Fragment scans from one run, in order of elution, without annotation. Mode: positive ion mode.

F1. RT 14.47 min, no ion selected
788.9000;999 789.7000;302 814.8000;264 760.7000;242 786.7000;160 746.6000;129 762.9000;120 815.9000;119 787.9000;107 747.8000;103 791.0000;83 811.9000;82 786.0000;74 761.7000;72 813.0000;69 763.8000;60 720.7000;48 759.9000;48

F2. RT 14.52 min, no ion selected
788.9000;999 760.7000;391 789.7000;388 746.7000;253 814.9000;244 786.8000;160 747.8000;160 816.0000;136 787.8000;124 761.9000;102 790.7000;102 762.7000;96 785.9000;84 758.9000;80 811.7000;73 813.1000;54 753.9000;53 721.0000;51

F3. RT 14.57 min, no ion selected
788.7000;999 790.0000;455 786.9000;284 747.0000;220 760.9000;205 760.5000;182 814.8000;155 787.7000;144 761.8000;139 762.9000;126 790.9000;118 811.8000;92 815.9000;90 785.8000;77 800.0000;65 758.8000;59 748.0000;49 747.6000;49

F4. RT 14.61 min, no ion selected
788.9000;999 789.9000;539 760.8000;501 814.9000;347 746.8000;344 786.9000;301 815.9000;219 761.8000;173 747.8000;137 762.8000;126 732.9000;102 772.9000;96 720.5000;86 759.8000;86 790.8000;86 812.9000;83 758.8000;80 811.9000;75

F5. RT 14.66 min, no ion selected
788.8000;999 760.8000;395 789.8000;328 746.9000;289 786.8000;250 814.9000;181 762.8000;171 761.6000;160 762.0000;145 816.0000;120 812.0000;117 787.8000;106 747.8000;98 813.0000;72 732.8000;69 753.8000;66 790.7000;62 720.6000;59

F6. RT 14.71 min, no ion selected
789.0000;999 760.8000;350 789.9000;289 746.7000;286 786.9000;276 762.8000;220 787.7000;141 814.8000;120 816.0000;76 812.0000;76 761.9000;75 790.9000;72 758.9000;65 747.9000;60 773.7000;51 720.7000;49 772.9000;42

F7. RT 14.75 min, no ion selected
788.9000;999 786.9000;589 789.8000;528 815.0000;432 746.9000;387 790.8000;253 760.7000;221 747.9000;178 761.8000;163 762.7000;158 787.9000;152 785.9000;114 811.9000;101 772.8000;101 732.8000;100 815.8000;99 763.8000;90 758.4000;66

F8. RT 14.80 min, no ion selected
788.6000;999 746.8000;639 760.9000;456 786.9000;446 761.8000;426 789.8000;397 814.9000;375 787.8000;278 762.7000;237 790.9000;207 747.9000;176 720.7000;141 815.8000;128 772.8000;126 785.8000;121 811.9000;110 748.9000;96 763.9000;95

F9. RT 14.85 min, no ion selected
788.8000;999 786.9000;249 789.8000;214 760.7000;191 814.8000;170 761.9000;161 746.7000;154 787.9000;116 747.7000;114 762.9000;100 720.7000;86 772.8000;85 758.9000;78 815.9000;76 811.9000;69 785.9000;62 773.9000;51 763.9000;51

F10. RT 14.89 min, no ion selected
788.9000;999 789.9000;744 760.8000;743 746.9000;404 815.0000;396 772.9000;354 786.7000;346 761.9000;333 762.9000;319 747.9000;286 790.8000;230 788.0000;195 764.0000;180 785.6000;174 759.8000;139 758.9000;134 811.9000;131 748.9000;126

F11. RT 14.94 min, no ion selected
788.9000;999 789.8000;785 786.7000;379 746.9000;316 760.8000;308 762.9000;214 772.8000;211 761.8000;198 747.9000;190 814.9000;163 787.6000;158 732.7000;140 748.7000;130 790.9000;121 815.9000;104 774.8000;100 758.6000;90 733.8000;89

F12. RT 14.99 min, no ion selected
788.9000;999 760.9000;484 789.8000;360 815.0000;333 746.8000;272 786.9000;235 748.9000;180 762.9000;163 790.9000;159 787.8000;146 761.5000;145 774.6000;133 772.8000;125 815.9000;121 747.7000;112 813.9000;106 732.6000;105 785.6000;94

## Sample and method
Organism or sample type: Homo sapiens
Run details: material: mammary epithelial stem-like cells; method: P184 scan; strain: hMEC FL2
Project: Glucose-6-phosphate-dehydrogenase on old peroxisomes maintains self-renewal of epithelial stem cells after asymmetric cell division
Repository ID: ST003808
